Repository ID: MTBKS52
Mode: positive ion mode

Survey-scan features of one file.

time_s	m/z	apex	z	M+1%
197	145.930	1.2e1	-	-
198	359.225	4.3e1	-	-
200	186.958	2.9e1	-	-
200	110.019	1.1e1	-	-
201	265.160	3.1e1	-	-
202	114.968	1.3e1	-	-
202	581.148	1.9e1	1	37
202	112.016	1.0e1	-	-
203	524.732	2.3e1	-	-
203	111.021	2.9e1	-	-
204	186.955	3.1e1	-	-
204	154.994	1.1e1	-	-
204	743.206	1.1e1	-	-
205	551.917	1.9e1	-	-
205	111.981	1.8e1	-	-
205	115.961	1.2e1	-	-
206	158.001	1.1e1	-	-
208	114.972	1.4e1	-	-
208	787.230	4.1e1	-	-
209	111.022	2.6e1	-	-
209	112.016	1.0e1	-	-
211	141.960	3.9e1	-	-
213	127.076	2.3e1	-	-
213	163.096	1.6e1	-	-
214	743.195	2.7e1	-	-
214	115.966	1.4e1	-	-
214	457.113	1.3e1	-	-
214	436.167	3.1e1	-	-
215	128.954	4.2e1	-	-
215	377.173	1.9e1	-	-
216	693.084	4.2e1	-	-
216	635.062	3.8e1	-	-
216	694.073	1.5e1	-	-
216	924.123	1.3e1	-	-
217	579.130	4.8e1	-	-
217	608.104	4.6e1	1	44
217	186.959	3.0e1	-	-
217	680.065	2.5e1	1	60
217	636.082	1.3e1	-	-
217	682.076	1.1e1	-	-
217	139.021	1.2e1	-	-
217	481.122	1.2e1	-	-
218	111.019	2.9e1	-	-
218	145.927	1.0e1	-	-
218	130.160	1.5e1	-	-
220	141.959	3.2e1	-	-
220	467.115	3.2e1	-	-
221	293.116	2.7e1	-	-
221	141.961	3.0e1	-	-
222	147.045	2.8e1	-	-
222	280.077	1.3e1	-	-
222	112.961	1.2e1	-	-
222	111.983	1.2e1	-	-
223	401.163	5.7e1	1	41
223	621.212	2.4e1	-	-
223	743.202	2.4e1	-	-
223	243.047	5.4e1	-	-
226	186.957	3.0e1	-	-
227	743.189	1.9e1	-	-
227	461.102	1.6e1	-	-
227	681.068	5.1e1	1	33
228	585.141	3.9e1	-	-
228	683.078	2.4e1	-	-
228	634.547	1.9e1	-	-
228	1764.417	1.8e1	-	-
228	680.068	5.7e1	-	-
228	600.106	3.3e1	2	39
228	924.629	1.6e1	-	-
228	676.078	1.2e1	-	-
229	597.145	4.4e1	-	-
229	406.162	3.6e1	-	-
229	1795.357	2.3e1	-	-
229	636.081	1.7e1	-	-
231	1214.194	3.3e1	-	-
231	339.545	1.3e1	-	-
232	1162.292	4.2e1	-	-
232	1215.222	3.9e1	-	-
232	338.545	3.5e1	2	37
233	1183.241	2.6e1	-	-
233	1151.273	2.0e1	-	-
234	215.073	2.4e1	-	-
235	177.053	2.3e1	-	-
235	209.153	4.5e1	-	-
235	644.146	3.1e1	-	-
235	114.974	1.2e1	-	-
236	627.144	3.5e1	-	-
236	333.041	2.6e1	-	-
236	447.097	2.1e1	-	-
236	609.139	5.2e1	-	-
236	612.936	3.0e1	-	-
238	177.057	1.6e1	-	-
238	112.013	1.1e1	-	-
238	111.984	2.1e1	-	-
238	640.253	1.6e1	-	-
239	128.952	4.4e1	-	-
239	139.021	1.1e1	-	-
240	111.019	2.7e1	-	-
240	435.971	1.2e1	-	-
242	610.257	2.2e1	-	-
242	169.979	1.6e1	-	-
